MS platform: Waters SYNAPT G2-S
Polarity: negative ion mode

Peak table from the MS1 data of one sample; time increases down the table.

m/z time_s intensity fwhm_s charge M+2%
666.016 946 3.0e2 96 - -
207.000 946 2.7e2 12 - -
223.104 946 2.2e2 29 - -
378.907 949 4.2e2 283 - -
873.545 949 3.0e2 32 1 -
760.627 949 2.8e2 23 - -
772.640 952 4.2e2 17 - -
339.249 952 3.3e2 55 - -
208.992 952 3.3e2 70 - -
183.018 952 2.7e2 26 - -
345.131 952 2.6e2 29 - -
395.305 955 4.0e2 110 - -
864.695 955 3.6e2 20 - -
298.154 955 3.4e2 29 - -
171.110 955 3.2e2 67 - -
207.110 955 2.7e2 26 - -
287.222 955 2.7e2 43 - -
242.085 959 4.3e2 363 - -
209.088 959 3.5e2 124 - -
115.000 959 3.5e2 52 - -
117.931 959 2.7e2 40 - -
245.987 959 2.5e2 49 - -
165.029 963 3.0e2 47 - -
171.075 963 2.7e2 23 - -
408.178 963 2.7e2 52 - -
716.424 966 4.4e2 218 - -
197.161 966 4.3e2 235 - -
413.222 966 3.3e2 110 - -
181.009 966 2.8e2 18 - -
245.086 966 2.8e2 15 - -
640.412 966 2.7e2 29 - -
180.121 969 4.5e2 390 - -
241.050 969 3.6e2 244 - -
499.340 969 3.2e2 21 - -
411.371 969 3.0e2 26 - -
298.954 969 2.8e2 32 - -
906.739 969 2.8e2 29 - -
425.244 972 4.3e2 32 - -
848.707 972 4.2e2 15 - -
126.915 972 3.6e2 180 - -
789.557 972 2.9e2 21 - -
868.685 972 2.8e2 12 - -
837.556 975 3.9e2 119 - -
224.133 975 3.7e2 125 - -
341.263 975 3.2e2 212 - -
239.096 975 2.2e2 29 - -
269.139 978 4.0e2 119 - -
310.146 978 3.5e2 104 - -
517.168 978 3.4e2 69 - -
336.221 978 3.0e2 35 - -
847.606 978 3.0e2 61 - -
830.673 978 2.7e2 18 - -
964.774 981 4.2e2 38 - -
237.912 981 3.7e2 174 - -
240.137 981 3.4e2 53 - -
909.606 981 2.7e2 23 - -
612.355 984 3.7e2 142 - -
229.148 984 3.4e2 168 - -
298.245 984 3.2e2 29 - -
867.568 984 3.2e2 35 - -
180.085 984 3.1e2 32 - -
144.933 984 2.8e2 41 - -
978.787 988 4.4e2 40 - -
356.906 988 4.2e2 180 - -
251.167 988 3.9e2 264 - -
439.362 988 3.6e2 20 - -
527.287 988 3.3e2 61 - -
286.143 988 3.2e2 49 - -
195.033 988 3.0e2 26 - -
317.207 988 2.9e2 37 - -
209.109 988 2.8e2 61 - -
258.053 988 2.8e2 38 - -
1064.559 988 2.5e2 35 - -
771.664 991 4.5e2 14 - -
297.167 991 4.1e2 221 - -
323.183 991 4.0e2 367 - -
313.163 991 4.0e2 168 - -
227.169 991 3.6e2 72 - -
216.941 991 3.3e2 177 - -
98.951 991 3.2e2 43 - -
655.380 991 2.9e2 93 - -
960.776 991 2.3e2 29 - -
293.210 994 4.1e2 69 - -
275.090 994 3.8e2 329 - -
287.221 994 3.4e2 151 - -
327.213 994 3.3e2 23 - -
215.170 994 3.3e2 41 - -
754.601 994 3.1e2 35 - -
711.584 994 2.6e2 32 - -
686.383 994 2.6e2 29 - -
946.765 998 4.2e2 20 - -
360.965 998 3.8e2 226 - -
616.315 998 3.7e2 139 - -
477.134 998 3.7e2 43 - -
461.139 998 3.3e2 58 - -
298.128 998 3.2e2 40 - -
227.075 998 2.7e2 15 - -
475.154 998 2.6e2 40 - -
269.248 998 2.4e2 23 - -
613.357 1001 3.9e2 145 - -
257.213 1001 3.7e2 140 - -
683.376 1001 3.5e2 166 - -
308.150 1001 3.4e2 26 - -
425.347 1001 3.2e2 87 - -
383.132 1001 3.1e2 29 - -
181.009 1001 3.0e2 38 - -
257.177 1001 2.3e2 12 - -
740.621 1001 2.3e2 21 - -
594.807 1004 3.5e2 15 - -
117.930 1004 3.1e2 44 - -
364.868 1004 3.1e2 41 - -
165.028 1007 3.8e2 157 - -
267.124 1007 3.6e2 197 - -
201.119 1007 3.5e2 134 - -
265.181 1007 3.1e2 20 - -
684.383 1007 2.8e2 64 - -
355.277 1007 2.6e2 26 - -
728.589 1007 2.6e2 26 - -
269.176 1010 4.2e2 213 - -
980.595 1010 4.2e2 93 - -
570.309 1010 4.0e2 127 - -
571.313 1010 3.8e2 180 - -
930.772 1010 3.8e2 20 - -
319.223 1010 3.2e2 24 - -
115.000 1010 3.2e2 32 - -
228.164 1010 3.1e2 49 - -
299.198 1010 3.0e2 67 - -
459.308 1010 3.0e2 35 - -
243.954 1010 3.0e2 35 - -
463.289 1010 2.5e2 38 - -
278.144 1010 2.5e2 23 - -
569.303 1013 4.2e2 122 - -
315.249 1013 4.0e2 180 - -
377.150 1013 3.7e2 271 - -
265.951 1013 3.4e2 84 - -
363.210 1013 3.2e2 171 - -
281.139 1013 2.8e2 43 - -
337.159 1013 2.7e2 41 - -
103.988 1013 2.7e2 52 - -
220.969 1017 4.3e2 197 - -
772.428 1017 3.2e2 130 - -
298.153 1017 3.0e2 17 - -
598.468 1017 2.7e2 87 - -
519.344 1017 2.6e2 32 - -
271.191 1017 2.5e2 63 - -
980.799 1020 4.1e2 29 1 -
223.123 1020 3.6e2 40 - -
445.128 1020 3.6e2 168 - -
300.260 1020 3.3e2 34 - -
138.037 1020 2.6e2 26 - -
979.594 1023 4.5e2 116 - -
527.284 1023 3.4e2 128 - -
132.878 1023 3.3e2 78 - -
165.038 1023 2.8e2 84 - -
387.102 1023 2.8e2 29 - -
497.309 1023 2.8e2 35 - -
641.334 1023 2.2e2 29 - -
736.427 1026 4.4e2 229 - -
171.110 1026 3.8e2 156 - -
441.234 1026 3.4e2 159 - -
269.138 1026 3.4e2 90 - -
817.449 1026 2.4e2 29 - -
195.033 1030 3.8e2 148 - -
365.188 1030 3.6e2 107 - -
421.211 1030 3.4e2 159 - -
348.946 1030 3.1e2 87 - -
365.143 1030 3.0e2 29 - -
499.339 1030 2.9e2 34 - -
875.636 1030 2.8e2 38 - -
265.109 1030 2.7e2 29 - -
215.170 1033 3.2e2 134 - -
439.361 1033 2.6e2 61 - -
362.188 1033 2.4e2 15 - -
322.209 1033 2.4e2 26 - -
145.940 1033 2.4e2 20 - -
1018.851 1036 4.5e2 23 - -
578.838 1036 3.7e2 20 - -
293.210 1036 3.5e2 133 - -
612.274 1036 3.4e2 104 - -
171.073 1036 3.3e2 111 - -
382.164 1036 2.8e2 64 - -
299.219 1036 2.6e2 26 - -
533.263 1036 2.4e2 29 - -
741.441 1036 2.4e2 38 - -
209.087 1039 3.1e2 29 - -
808.565 1039 3.0e2 98 - -
223.137 1039 2.9e2 49 - -
141.011 1039 2.6e2 43 - -
511.120 1039 2.5e2 24 - -
471.311 1039 2.2e2 35 - -
1032.861 1042 4.2e2 23 - -
243.199 1042 4.0e2 200 - -
327.250 1042 3.9e2 300 - -
995.813 1042 3.5e2 20 - -
214.023 1042 2.7e2 43 - -
331.185 1042 2.5e2 41 - -
487.283 1046 3.6e2 14 - -
1061.748 1046 3.4e2 23 - -
526.827 1046 3.4e2 72 - -
333.201 1049 4.2e2 261 - -
327.183 1049 3.9e2 18 - -
397.146 1049 3.1e2 119 - -
166.041 1049 3.0e2 29 - -
193.094 1052 4.5e2 232 - -
285.242 1052 4.3e2 282 - -
225.154 1052 3.8e2 235 - -
792.432 1052 3.0e2 101 - -
227.096 1052 2.9e2 34 - -
215.133 1052 2.8e2 41 - -
1036.851 1052 2.8e2 32 - -
474.262 1052 2.4e2 29 - -
341.190 1055 4.4e2 87 - -
441.184 1055 4.3e2 154 - -
365.226 1055 4.2e2 130 - -
1033.865 1055 3.8e2 20 - -
287.184 1055 3.4e2 137 - -
517.362 1055 2.7e2 43 - -
387.274 1055 2.5e2 26 - -
519.343 1058 4.0e2 99 - -
640.409 1058 3.6e2 166 - -
1104.783 1058 3.6e2 90 - -
395.303 1058 3.5e2 140 - -
211.138 1058 3.4e2 49 - -
505.328 1058 3.2e2 93 - -
227.169 1058 3.1e2 119 - -
208.991 1058 3.0e2 50 - -
323.155 1058 2.7e2 53 - -
442.284 1058 2.4e2 32 - -
203.066 1058 2.4e2 41 - -
255.124 1061 3.8e2 18 - -
222.162 1061 3.6e2 113 - -
339.247 1061 3.6e2 52 - -
1046.877 1061 3.6e2 18 - -
485.325 1061 3.0e2 58 - -
573.402 1061 2.8e2 18 - -
443.284 1065 3.8e2 157 - -
288.857 1065 3.3e2 38 - -
529.397 1065 3.2e2 99 - -
114.000 1065 3.0e2 23 - -
281.139 1065 2.9e2 104 - -
255.161 1065 2.5e2 49 - -
432.848 1068 3.4e2 139 - -
251.096 1068 3.2e2 14 - -
1052.873 1068 3.2e2 26 - -
511.122 1068 2.9e2 113 - -
481.404 1068 2.4e2 20 - -
684.379 1068 2.4e2 41 - -
966.577 1068 2.3e2 26 - -
371.233 1071 4.4e2 364 - -
397.320 1071 3.6e2 285 - -
397.149 1071 3.2e2 61 - -
477.302 1071 3.0e2 70 - -
293.138 1075 4.0e2 162 - -
444.872 1075 3.4e2 23 - -
921.636 1075 3.3e2 61 - -
568.806 1075 3.3e2 187 2 -
730.386 1075 3.3e2 128 - -
636.786 1075 3.2e2 98 - -
319.223 1075 3.1e2 75 - -
662.787 1075 3.0e2 29 - -
1064.556 1075 2.8e2 55 - -
610.522 1075 2.7e2 84 - -
169.095 1075 2.6e2 64 - -
500.828 1078 3.3e2 81 - -
382.166 1078 3.2e2 55 - -
290.139 1078 3.0e2 78 - -
181.008 1078 2.9e2 24 - -
251.017 1078 2.6e2 104 - -
335.182 1081 4.2e2 373 - -
263.131 1081 4.1e2 181 - -
336.221 1081 3.2e2 102 - -
536.854 1081 3.2e2 113 - -
329.927 1081 3.2e2 35 - -
146.908 1081 3.0e2 44 - -
1080.904 1081 2.9e2 15 - -
308.155 1081 2.6e2 37 - -
196.972 1081 2.5e2 90 - -
369.166 1081 2.5e2 18 - -
199.102 1081 2.4e2 23 - -
638.549 1081 2.4e2 35 - -
222.845 1084 4.4e2 189 - -
239.069 1084 4.3e2 110 - -
327.212 1084 3.4e2 96 - -
244.988 1084 3.0e2 29 - -
365.143 1084 2.9e2 87 - -
327.255 1084 2.8e2 18 - -
381.362 1084 2.7e2 95 - -
265.181 1084 2.4e2 15 - -
1089.923 1084 2.3e2 20 - -
533.262 1084 2.2e2 18 - -
201.155 1084 2.1e2 21 - -
311.197 1084 2.0e2 35 - -
100.938 1087 4.0e2 24 - -
313.196 1087 3.1e2 44 - -
487.284 1090 3.6e2 49 - -
367.204 1090 3.5e2 157 - -
879.596 1090 3.4e2 40 - -
213.060 1090 2.9e2 35 - -
144.055 1090 2.9e2 41 - -
214.150 1090 2.4e2 43 - -
265.110 1090 2.4e2 46 - -
491.318 1093 4.3e2 251 - -
272.230 1093 3.2e2 55 - -
395.376 1093 3.2e2 26 - -
339.247 1093 3.1e2 46 - -
299.221 1093 2.8e2 20 - -
474.265 1093 2.7e2 44 - -
201.970 1093 2.7e2 49 - -
321.238 1093 2.2e2 18 - -
323.183 1096 4.0e2 367 - -
295.186 1096 3.6e2 24 - -
146.994 1096 3.6e2 180 - -
126.915 1096 2.9e2 38 - -
282.251 1096 2.9e2 122 - -
492.335 1096 2.8e2 156 - -
506.123 1100 3.0e2 105 - -
94.937 1100 3.0e2 70 - -
131.003 1100 2.9e2 26 - -
247.173 1100 2.4e2 50 - -
598.469 1100 2.4e2 20 - -
345.130 1104 2.9e2 20 - -
249.117 1107 3.5e2 280 - -
229.148 1107 3.1e2 23 - -
754.602 1107 2.8e2 49 - -
461.139 1107 2.2e2 26 - -
157.910 1110 4.2e2 265 - -
500.828 1110 3.3e2 58 - -
411.333 1110 3.2e2 37 - -
296.949 1110 3.2e2 95 - -
286.859 1110 2.9e2 116 - -
209.160 1110 2.9e2 78 - -
365.188 1110 2.6e2 49 - -
276.961 1110 2.1e2 20 - -
186.120 1113 4.5e2 367 - -
288.856 1113 3.4e2 76 - -
331.185 1113 3.0e2 67 - -
210.083 1113 2.4e2 69 - -
237.153 1113 2.2e2 29 - -
405.254 1116 3.9e2 87 - -
732.480 1116 3.4e2 69 - -
638.552 1116 3.2e2 38 - -
223.103 1116 3.2e2 119 - -
180.866 1116 2.9e2 29 - -
499.340 1116 2.8e2 70 - -
471.312 1116 2.8e2 52 - -
119.958 1116 2.7e2 35 - -
865.519 1116 2.5e2 18 - -
209.088 1119 3.4e2 81 - -
215.133 1119 3.0e2 41 - -
224.133 1119 2.8e2 76 - -
365.150 1119 2.7e2 38 - -
323.103 1119 2.7e2 99 - -
351.131 1119 2.6e2 20 - -
341.196 1119 2.6e2 18 - -
266.007 1119 2.6e2 81 - -
411.227 1119 2.2e2 32 - -
479.353 1122 4.5e2 93 - -
237.081 1122 4.4e2 50 - -
309.203 1122 4.1e2 256 - -
503.123 1122 3.1e2 124 - -
737.540 1122 2.8e2 41 - -
516.308 1122 2.7e2 41 - -
327.121 1122 2.6e2 21 - -
180.885 1122 2.4e2 32 - -
144.907 1122 2.4e2 26 - -
173.126 1122 2.3e2 35 - -
310.146 1122 2.3e2 29 - -
507.122 1125 4.1e2 184 - -
425.242 1125 4.0e2 142 - -
144.933 1125 3.7e2 70 - -
257.213 1125 3.5e2 67 - -
293.141 1125 3.2e2 32 - -
221.135 1125 2.9e2 35 - -
384.181 1125 2.4e2 49 - -
505.123 1125 2.2e2 40 - -
141.012 1125 2.2e2 46 - -
878.599 1128 3.9e2 52 - -
942.563 1128 3.6e2 154 - -
313.165 1128 3.4e2 52 - -
299.185 1128 3.3e2 58 - -
222.162 1128 3.2e2 26 - -
329.227 1128 3.0e2 55 - -
1060.739 1128 2.7e2 23 - -
234.154 1128 2.7e2 61 - -
168.038 1133 4.3e2 52 - -
171.056 1133 3.8e2 238 - -
768.652 1133 3.3e2 47 - -
613.357 1133 3.0e2 102 - -
119.958 1133 2.8e2 38 - -
738.609 1133 2.8e2 67 - -
241.111 1133 2.1e2 23 - -
292.952 1136 4.0e2 32 - -
441.186 1136 3.7e2 38 - -
366.864 1136 3.3e2 76 - -
425.347 1136 3.1e2 64 - -
641.586 1136 2.8e2 58 - -
243.163 1136 2.6e2 35 - -
351.176 1136 2.5e2 55 - -
102.943 1136 2.5e2 29 - -
151.049 1139 4.2e2 232 - -
